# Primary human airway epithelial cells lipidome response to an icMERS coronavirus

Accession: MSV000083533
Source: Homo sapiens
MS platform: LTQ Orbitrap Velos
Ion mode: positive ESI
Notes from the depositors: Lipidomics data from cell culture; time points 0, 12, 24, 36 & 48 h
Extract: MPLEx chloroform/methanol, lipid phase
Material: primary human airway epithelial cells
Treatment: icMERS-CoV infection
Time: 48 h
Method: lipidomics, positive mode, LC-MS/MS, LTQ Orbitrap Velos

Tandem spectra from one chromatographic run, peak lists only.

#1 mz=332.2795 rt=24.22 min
- '137.1268': 27
- '149.0300': 28
- '192.1481': 28
- '193.2323': 20
- '206.2653': 21
- '210.1314': 27
- '212.2335': 43
- '222.2704': 26
- '226.2512': 22
- '232.2949': 29
- '236.0410': 24
- '246.2661': 22
- '247.0546': 20
- '255.1900': 24
- '258.3137': 73
- '271.2570': 30
- '290.3018': 68
- '296.2985': 182
- '297.2261': 52
- '298.7311': 21
- '312.3207': 42
- '314.2745': 999
- '315.2930': 485
- '332.2827': 543

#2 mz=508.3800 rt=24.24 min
- '104.1071': 136
- '167.9544': 63
- '367.3128': 999
- '368.0753': 65
- '421.3060': 62
- '447.2605': 523
- '448.2401': 40
- '449.4228': 23
- '490.4164': 184
- '491.3612': 200

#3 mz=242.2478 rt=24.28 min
- '86.8725': 42
- '96.0887': 42
- '99.9939': 67
- '102.0896': 38
- '104.1373': 39
- '108.0607': 71
- '116.0822': 66
- '121.0656': 87
- '125.0016': 77
- '138.0537': 54
- '139.1573': 49
- '140.1121': 115
- '143.0398': 75
- '153.1837': 93
- '158.2086': 77
- '165.2029': 61
- '166.1425': 49
- '168.0886': 85
- '182.1668': 359
- '183.2350': 481
- '184.2083': 197
- '185.1562': 387
- '186.2142': 947
- '192.1872': 49
- '196.1276': 172
- '197.8644': 308
- '199.0739': 48
- '200.1674': 863
- '200.7844': 140
- '206.1689': 226
- '208.1101': 79
- '214.1576': 175
- '224.1084': 999
- '225.1092': 613
- '235.0773': 64
- '238.8168': 57

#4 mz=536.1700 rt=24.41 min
- '104.1073': 202
- '117.0702': 45
- '149.0452': 446
- '167.0558': 170
- '184.0737': 410
- '193.1022': 22
- '221.0846': 88
- '223.0640': 99
- '225.0438': 36
- '239.0955': 68
- '281.0517': 451
- '299.0624': 999
- '326.9662': 34
- '341.0174': 66
- '344.9771': 183
- '355.0714': 22
- '359.0294': 166
- '395.3066': 40
- '415.0374': 430
- '417.8586': 34
- '476.8722': 45
- '503.1111': 26
- '518.3605': 29

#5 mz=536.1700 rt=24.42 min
- '184.0696': 22
- '281.0438': 182
- '394.3926': 24
- '395.4548': 56
- '503.1466': 305
- '517.5332': 31
- '519.0427': 999
- '519.9818': 29

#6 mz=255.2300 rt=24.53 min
- '143.1781': 33
- '153.1217': 26
- '157.1246': 56
- '185.1694': 46
- '195.1588': 72
- '199.2415': 57
- '219.2311': 190
- '237.2471': 999

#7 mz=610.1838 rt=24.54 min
- '149.0450': 157
- '167.0556': 56
- '221.0845': 233
- '225.0424': 26
- '239.0951': 187
- '281.0514': 102
- '285.0099': 266
- '291.1948': 21
- '292.2024': 376
- '299.0621': 218
- '344.9768': 46
- '355.0703': 999
- '373.0811': 20
- '376.2599': 215
- '400.9853': 94
- '415.0369': 94
- '418.9954': 85
- '489.0566': 26
- '526.3639': 36

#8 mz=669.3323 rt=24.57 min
- '181.0261': 48
- '193.1012': 25
- '283.1096': 26
- '313.1206': 42
- '321.0286': 29
- '331.1308': 468
- '369.1829': 392
- '376.2600': 21
- '377.0918': 310
- '387.1934': 608
- '433.1542': 999
- '527.1970': 75
- '583.2589': 346
- '613.2691': 100
- '621.3112': 49
- '639.3214': 380
- '669.3300': 134

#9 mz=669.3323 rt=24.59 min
- '433.2108': 78
- '583.3426': 121
- '611.4977': 34
- '613.3300': 289
- '639.3924': 999
- '640.3029': 21
- '651.3774': 40

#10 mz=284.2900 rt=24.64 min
- '81.0820': 116
- '90.0814': 21
- '95.1342': 96
- '109.1480': 53
- '125.0580': 35
- '126.1138': 28
- '133.1351': 21
- '137.1541': 36
- '139.1682': 25
- '152.1763': 27
- '166.1982': 32
- '167.2075': 27
- '178.1591': 23
- '181.1746': 21
- '193.1985': 28
- '197.1543': 22
- '200.0865': 47
- '206.2253': 46
- '224.2301': 187
- '225.2701': 40
- '226.2742': 32
- '229.2371': 29
- '240.2021': 256
- '242.2274': 102
- '248.2711': 147
- '254.3110': 448
- '256.2917': 46
- '266.2923': 999
- '267.1918': 294

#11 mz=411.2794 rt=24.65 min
- '193.1172': 53
- '207.1364': 62
- '217.1357': 83
- '253.1397': 57
- '289.2319': 67
- '291.2197': 41
- '299.2005': 55
- '307.2034': 140
- '309.2271': 56
- '319.2376': 99
- '323.3158': 60
- '326.2358': 52
- '333.1809': 278
- '349.3802': 40
- '351.2672': 150
- '353.2498': 62
- '355.2888': 69
- '365.3167': 100
- '369.2363': 999
- '370.1236': 48
- '375.4282': 72
- '379.3698': 71
- '383.3197': 41
- '392.3022': 75
- '393.2837': 871
- '394.3135': 101

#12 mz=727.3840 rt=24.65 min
- '117.0699': 67
- '120.9661': 57
- '128.9538': 88
- '184.0738': 139
- '246.9904': 38
- '275.8046': 32
- '290.9847': 37
- '319.3205': 48
- '331.3953': 36
- '368.8390': 36
- '369.1831': 53
- '387.1965': 63
- '433.1541': 73
- '543.4928': 201
- '544.4944': 76
- '551.0154': 31
- '583.2567': 46
- '585.2173': 34
- '606.5497': 62
- '607.5464': 44
- '628.5377': 37
- '639.3215': 157
- '667.4884': 130
- '668.5021': 49
- '669.3310': 174
- '727.3773': 999

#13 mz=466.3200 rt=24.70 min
- '292.3001': 570
- '293.3036': 449
- '294.3068': 999
- '310.3108': 228
- '311.3143': 207
- '312.3172': 604
- '390.2770': 31
- '391.2792': 59
- '392.2835': 223
- '447.3071': 32
- '448.3093': 595
- '466.3213': 790

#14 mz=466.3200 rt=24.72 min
- '310.3502': 64
- '312.3386': 136
- '423.2005': 47
- '446.4149': 39
- '447.3832': 287
- '448.3781': 999
- '449.3204': 53

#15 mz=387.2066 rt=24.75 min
- '105.0990': 40
- '221.1519': 111
- '265.2931': 40
- '271.2374': 50
- '299.2182': 45
- '309.1830': 150
- '327.2520': 74
- '329.3499': 40
- '331.1777': 999
- '341.4249': 60
- '351.3420': 100
- '359.3806': 89
- '368.3472': 100
- '369.3245': 603
- '370.2823': 545

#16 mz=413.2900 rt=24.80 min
- '129.0581': 6
- '131.0649': 10
- '167.0960': 7
- '181.1451': 7
- '193.0953': 9
- '205.0826': 6
- '207.1507': 17
- '209.1228': 6
- '217.1324': 8
- '219.0421': 8
- '231.1711': 10
- '255.1871': 7
- '257.0971': 9
- '269.1915': 11
- '273.1572': 17
- '283.1119': 13
- '293.2015': 8
- '295.1726': 11
- '309.1513': 65
- '311.3340': 5
- '313.2522': 10
- '321.2182': 12
- '325.1516': 7
- '335.1693': 93
- '339.3329': 6
- '353.2951': 15
- '355.3110': 15
- '357.1611': 9
- '367.2794': 10
- '369.1046': 7
- '377.3675': 12
- '385.4016': 6
- '394.4066': 15
- '395.2959': 96
- '396.2547': 18
- '413.2954': 999

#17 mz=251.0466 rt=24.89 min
- '105.1378': 55
- '123.1359': 60
- '125.1217': 20
- '129.1671': 31
- '131.1228': 34
- '132.1276': 63
- '133.1728': 22
- '134.1316': 23
- '135.1356': 34
- '137.0670': 50
- '139.1343': 21
- '145.1394': 21
- '149.1430': 67
- '151.0568': 26
- '167.1901': 61
- '173.2145': 26
- '175.0640': 111
- '177.1008': 30
- '191.1734': 88
- '192.2132': 21
- '193.2398': 62
- '195.2140': 48
- '205.2428': 105
- '207.1616': 32
- '208.2366': 26
- '209.2524': 91
- '215.1808': 80
- '223.1602': 58
- '233.1227': 999
- '234.0902': 28
- '243.2356': 23

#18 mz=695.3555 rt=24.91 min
- '102.1279': 999
- '117.0696': 24
- '132.1383': 40
- '184.0737': 119
- '185.0768': 26
- '313.1214': 45
- '369.1823': 196
- '575.5019': 31
- '583.2193': 53
- '594.4299': 25
- '639.2866': 81
- '695.3491': 272

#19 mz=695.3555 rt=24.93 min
- '184.1024': 73
- '356.2663': 85
- '369.2270': 205
- '471.3552': 72
- '489.4980': 68
- '491.9649': 66
- '496.7100': 61
- '563.6712': 82
- '565.5718': 62
- '571.5687': 129
- '573.2256': 65
- '575.5276': 139
- '583.3458': 78
- '594.4630': 412
- '595.5297': 166
- '597.6454': 312
- '609.0261': 152
- '610.0660': 67
- '619.4283': 159
- '620.5201': 74
- '621.4361': 322
- '622.5612': 168
- '632.6376': 93
- '634.3583': 88
- '635.5724': 304
- '637.2762': 200
- '639.3360': 987
- '651.4848': 84
- '652.8134': 71
- '659.3767': 121
- '662.6166': 77
- '663.4387': 146
- '676.5678': 281
- '677.4988': 999
- '678.4265': 194
- '687.0554': 220

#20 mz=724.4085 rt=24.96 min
- '367.3997': 102
- '523.4554': 87
- '537.4583': 84
- '548.3913': 81
- '556.7410': 67
- '564.4540': 91
- '583.6769': 86
- '599.5240': 355
- '601.5426': 73
- '603.6594': 181
- '611.7999': 81
- '621.5541': 101
- '625.5665': 812
- '626.6279': 616
- '627.5858': 159
- '637.4028': 267
- '638.3965': 82
- '639.4241': 126
- '662.5509': 100
- '664.4808': 156
- '665.6088': 191
- '666.5984': 143
- '675.5863': 301
- '677.6343': 77
- '678.5724': 68
- '680.2429': 113
- '681.6328': 156
- '688.5266': 76
- '689.4442': 101
- '690.7029': 451
- '692.4137': 226
- '696.6797': 100
- '705.7212': 383
- '706.5594': 999
- '707.5472': 358
- '712.9957': 80

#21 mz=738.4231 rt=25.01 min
- '302.3057': 95
- '364.3447': 69
- '420.3529': 72
- '451.8798': 67
- '454.3882': 88
- '494.4243': 133
- '530.6904': 125
- '544.2585': 132
- '548.4785': 128
- '550.4889': 137
- '576.6409': 90
- '602.6177': 140
- '609.0458': 71
- '615.4573': 77
- '617.4552': 74
- '637.4673': 495
- '640.6176': 244
- '648.4839': 70
- '653.4205': 206
- '659.6641': 106
- '668.4125': 67
- '678.3578': 199
- '679.6104': 322
- '680.5741': 324
- '682.3252': 166
- '689.4095': 72
- '695.0753': 116
- '702.8035': 73
- '704.5903': 186
- '706.9773': 130
- '708.8300': 148
- '712.3177': 126
- '719.5543': 67
- '720.5665': 999
- '721.5754': 477
- '730.1262': 87

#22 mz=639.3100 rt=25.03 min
- '337.0243': 23
- '338.0279': 23
- '393.0869': 49
- '394.0905': 75
- '395.0927': 63
- '525.1796': 21
- '526.1845': 129
- '527.1875': 280
- '582.2474': 229
- '583.2504': 999
- '639.3132': 182

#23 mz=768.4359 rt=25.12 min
- '284.9051': 106
- '353.0887': 147
- '399.1778': 111
- '465.3706': 106
- '484.3105': 128
- '485.9855': 125
- '564.4310': 121
- '585.7545': 114
- '620.4806': 166
- '626.7257': 153
- '627.6710': 787
- '628.6354': 124
- '637.4678': 258
- '638.6644': 124
- '659.3911': 218
- '660.5605': 201
- '670.7266': 397
- '674.5006': 163
- '675.6290': 116
- '678.3982': 157
- '681.5280': 182
- '694.4286': 148
- '707.9470': 118
- '708.7177': 246
- '709.6687': 999
- '710.5833': 406
- '713.3660': 108
- '715.4058': 116
- '724.3481': 111
- '725.5707': 206
- '732.5211': 184
- '733.7064': 136
- '738.6130': 156
- '745.5715': 142
- '750.5919': 901
- '751.5613': 871

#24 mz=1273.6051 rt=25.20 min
- '525.2673': 161
- '581.3052': 435
- '637.3429': 999

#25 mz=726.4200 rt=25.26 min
- '364.3151': 73
- '390.4024': 108
- '483.5804': 49
- '577.5840': 56
- '585.6881': 79
- '601.8887': 47
- '605.5604': 180
- '606.7632': 84
- '610.5110': 47
- '611.5270': 75
- '627.6903': 484
- '628.6761': 216
- '631.3279': 62
- '637.3468': 999
- '638.3925': 164
- '639.6194': 118
- '650.0074': 114
- '659.4124': 132
- '660.3822': 136
- '666.4955': 512
- '667.5721': 356
- '668.3956': 50
- '677.5867': 221
- '682.6343': 68
- '684.1342': 46
- '687.8752': 72
- '691.5579': 125
- '692.6179': 190
- '694.5598': 68
- '696.1189': 67
- '699.4515': 170
- '707.9751': 88
- '708.6412': 400
- '709.4656': 106
- '717.7518': 45
- '726.4294': 715

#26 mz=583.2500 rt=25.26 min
- '147.1173': 20
- '148.1204': 15
- '239.0471': 22
- '240.0509': 16
- '295.1103': 11
- '296.1135': 15
- '337.0241': 77
- '338.0279': 70
- '339.0290': 30
- '393.0868': 126
- '394.0903': 189
- '395.0926': 81
- '469.1165': 25
- '470.1223': 69
- '471.1247': 47
- '525.1821': 77
- '526.1850': 529
- '527.1874': 432
- '583.2504': 999

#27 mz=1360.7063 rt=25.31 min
- '352.4342': 463
- '445.0065': 317
- '454.2675': 312
- '485.7480': 319
- '503.9280': 760
- '606.8434': 582
- '685.6324': 378
- '713.4368': 907
- '722.4836': 718
- '729.6339': 394
- '747.0823': 399
- '765.4701': 949
- '808.6409': 343
- '835.7393': 421
- '885.9342': 410
- '944.3500': 976
- '979.4569': 699
- '1001.2888': 411
- '1004.5510': 526
- '1042.7249': 999
- '1083.2546': 466
- '1089.3281': 356
- '1091.8063': 769
- '1094.0833': 435
- '1096.7913': 456
- '1156.6030': 366
- '1190.8574': 320
- '1194.1630': 560
- '1204.2100': 322
- '1216.3694': 500
- '1232.7683': 452
- '1239.0475': 317
- '1264.4657': 336
- '1274.0676': 347
- '1314.2676': 329
- '1333.7965': 386

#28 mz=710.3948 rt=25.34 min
- '184.0488': 20
- '525.4584': 59
- '595.6313': 58
- '611.5624': 48
- '612.6768': 41
- '622.5280': 24
- '637.3394': 999
- '638.4985': 30
- '639.4392': 24
- '650.5104': 57
- '651.3342': 53
- '652.5857': 34
- '654.4716': 32
- '660.3414': 22
- '678.4971': 20
- '679.5382': 26
- '680.6254': 28
- '686.0884': 99
- '691.3599': 73
- '692.6128': 131
- '693.5928': 87
- '702.0597': 25

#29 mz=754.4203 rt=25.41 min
- '184.1220': 90
- '283.6937': 75
- '311.2655': 140
- '364.3846': 297
- '365.4035': 138
- '390.3734': 312
- '391.4498': 105
- '523.3354': 82
- '549.2279': 71
- '571.6407': 189
- '605.6039': 71
- '632.3370': 92
- '634.8492': 114
- '637.3398': 165
- '639.3354': 159
- '643.3336': 102
- '651.6340': 71
- '653.3723': 79
- '659.4116': 119
- '660.4481': 169
- '678.6835': 76
- '691.8104': 124
- '694.4008': 117
- '695.5800': 999
- '696.4170': 160
- '698.5503': 132
- '699.4012': 220
- '711.4381': 127
- '718.4056': 103
- '722.4156': 71
- '725.0468': 80
- '729.8372': 180
- '730.6290': 106
- '736.5009': 913
- '737.5299': 257
- '745.4139': 91

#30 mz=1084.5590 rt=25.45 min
- '384.2634': 253
- '446.9545': 201
- '448.2577': 456
- '526.2123': 158
- '632.8940': 158
- '643.6294': 187
- '646.5334': 179
- '661.3992': 199
- '747.3297': 177
- '755.6412': 224
- '766.0464': 768
- '782.7366': 260
- '787.5521': 158
- '847.8617': 190
- '860.3007': 273
- '876.8589': 169
- '880.9329': 220
- '885.5327': 358
- '905.5631': 499
- '933.8530': 221
- '935.3085': 281
- '936.8682': 176
- '944.6260': 479
- '988.3463': 161
- '995.6740': 405
- '998.3889': 267
- '1005.3097': 237
- '1013.6345': 246
- '1024.6112': 522
- '1029.6891': 610
- '1040.4528': 257
- '1051.1642': 631
- '1055.2147': 442
- '1066.7023': 999
- '1067.4635': 283
- '1075.7765': 314

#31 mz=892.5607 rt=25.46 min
- '106.9012': 34
- '129.8385': 31
- '165.9098': 26
- '207.9983': 130
- '223.1692': 30
- '256.2639': 170
- '344.0172': 30
- '393.0866': 58
- '414.7003': 31
- '426.3134': 32
- '502.2638': 28
- '525.1837': 191
- '526.1594': 46
- '558.6647': 28
- '581.2439': 999
- '637.3046': 363
- '659.2874': 91
- '660.2899': 40
- '778.1990': 38
- '796.5648': 35

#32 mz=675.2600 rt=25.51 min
- '160.0487': 67
- '184.0581': 437
- '250.1324': 139
- '272.7619': 64
- '308.1621': 83
- '315.3063': 69
- '335.2094': 124
- '342.3878': 60
- '355.2982': 86
- '375.3338': 61
- '408.3473': 112
- '461.3579': 67
- '493.2920': 60
- '497.0863': 87
- '499.2964': 62
- '516.4875': 168
- '543.4075': 64
- '544.5111': 61
- '546.1083': 102
- '555.5866': 74
- '571.3849': 76
- '573.3839': 92
- '599.5078': 108
- '612.6332': 87
- '613.5530': 73
- '615.2606': 138
- '617.5174': 90
- '619.5178': 97
- '629.4266': 73
- '631.4526': 141
- '638.6143': 65
- '648.5771': 86
- '656.5645': 212
- '657.5217': 999
- '658.5186': 466
- '666.4142': 134

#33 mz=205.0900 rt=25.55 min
- '60.9873': 87
- '106.0444': 48
- '108.0486': 30
- '109.0196': 72
- '114.1147': 115
- '121.0652': 210
- '123.0979': 117
- '130.9978': 50
- '133.9463': 39
- '135.1566': 433
- '139.0944': 60
- '143.0308': 24
- '149.1090': 999
- '159.1352': 70
- '162.1274': 29
- '163.1375': 319
- '163.9625': 39
- '170.1628': 23
- '171.0543': 38
- '177.1985': 145
- '177.9146': 122
- '183.1910': 45
- '187.1165': 485
- '188.0929': 284
- '190.1535': 39
- '200.1263': 278
- '201.0792': 58
- '203.0983': 186

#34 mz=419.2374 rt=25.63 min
- '117.0330': 238
- '167.0344': 21
- '181.0813': 26
- '193.0976': 171
- '219.1036': 56
- '221.0733': 502
- '297.1354': 999
- '297.7609': 43
- '323.1623': 28
- '341.2629': 21
- '401.2946': 83

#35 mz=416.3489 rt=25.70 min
- '117.1127': 84
- '119.1590': 46
- '167.1356': 48
- '205.2259': 51
- '207.2052': 89
- '208.1946': 75
- '209.1781': 52
- '212.2093': 49
- '223.1439': 97
- '229.2436': 58
- '233.1197': 93
- '283.2667': 283
- '288.9610': 73
- '295.2397': 141
- '297.3217': 962
- '298.3220': 75
- '311.2749': 77
- '312.1976': 160
- '313.1263': 50
- '321.3431': 58
- '337.2701': 99
- '338.3223': 72
- '339.2253': 177
- '353.2906': 59
- '356.3244': 98
- '357.3133': 69
- '358.4004': 56
- '359.1974': 45
- '360.3214': 56
- '370.4211': 58
- '371.3588': 141
- '380.3663': 125
- '381.3359': 244
- '397.3164': 139
- '398.3611': 999
- '399.2697': 931

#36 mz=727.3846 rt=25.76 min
- '106.8981': 80
- '146.9822': 104
- '157.1408': 63
- '184.0730': 124
- '288.8720': 55
- '297.1632': 66
- '313.9865': 62
- '339.9526': 70
- '345.3478': 60
- '347.3672': 65
- '361.7493': 58
- '381.1608': 71
- '412.2541': 65
- '670.3409': 305
- '727.3777': 999

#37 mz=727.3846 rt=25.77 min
- '184.0818': 25
- '339.3552': 57
- '364.2058': 35
- '365.2794': 23
- '390.3805': 326
- '546.2766': 195
- '604.4764': 21
- '629.6594': 37
- '652.2653': 136
- '666.7916': 26
- '668.6450': 140
- '669.4576': 821
- '670.4020': 999
- '671.2834': 25
- '685.4192': 22
- '693.5740': 32
- '709.5262': 36
- '710.4861': 179
- '711.3508': 31

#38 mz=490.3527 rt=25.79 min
- '347.1908': 208
- '434.2553': 29
- '458.3233': 34
- '472.3420': 177
- '473.3608': 999

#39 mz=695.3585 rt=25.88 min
- '184.2088': 78
- '313.3054': 50
- '343.3454': 66
- '356.1944': 246
- '357.1930': 226
- '369.2340': 46
- '439.4000': 41
- '469.2334': 46
- '510.7261': 85
- '524.4347': 65
- '549.4300': 61
- '559.5938': 49
- '565.3074': 82
- '571.5895': 125
- '575.4991': 91
- '590.5991': 43
- '596.7907': 58
- '597.6592': 260
- '607.7426': 49
- '608.6062': 111
- '610.3945': 55
- '612.3721': 42
- '619.3951': 119
- '621.4636': 42
- '624.5482': 56
- '632.4210': 50
- '634.8460': 102
- '635.5244': 360
- '636.5001': 66
- '637.4974': 104
- '639.2102': 217
- '651.4874': 82
- '659.5196': 59
- '677.4304': 999
- '678.3745': 229
- '686.4589': 76

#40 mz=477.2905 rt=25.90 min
- '205.1392': 51
- '215.0543': 42
- '221.1812': 94
- '239.1353': 43
- '255.1056': 67
- '267.2262': 68
- '269.2384': 39
- '271.1941': 71
- '282.1971': 37
- '300.9554': 44
- '343.1603': 58
- '347.0627': 41
- '356.1380': 36
- '357.1714': 725
- '359.2591': 43
- '365.2096': 56
- '373.1440': 769
- '373.9830': 64
- '375.3459': 38
- '377.2867': 43
- '401.4566': 36
- '403.2694': 77
- '404.3055': 42
- '416.4677': 64
- '417.2327': 125
- '418.3786': 52
- '419.2912': 101
- '421.1905': 455
- '431.4349': 88
- '433.3127': 62
- '441.3785': 152
- '442.3369': 82
- '445.3767': 71
- '458.2838': 104
- '459.3560': 999
- '460.2519': 447
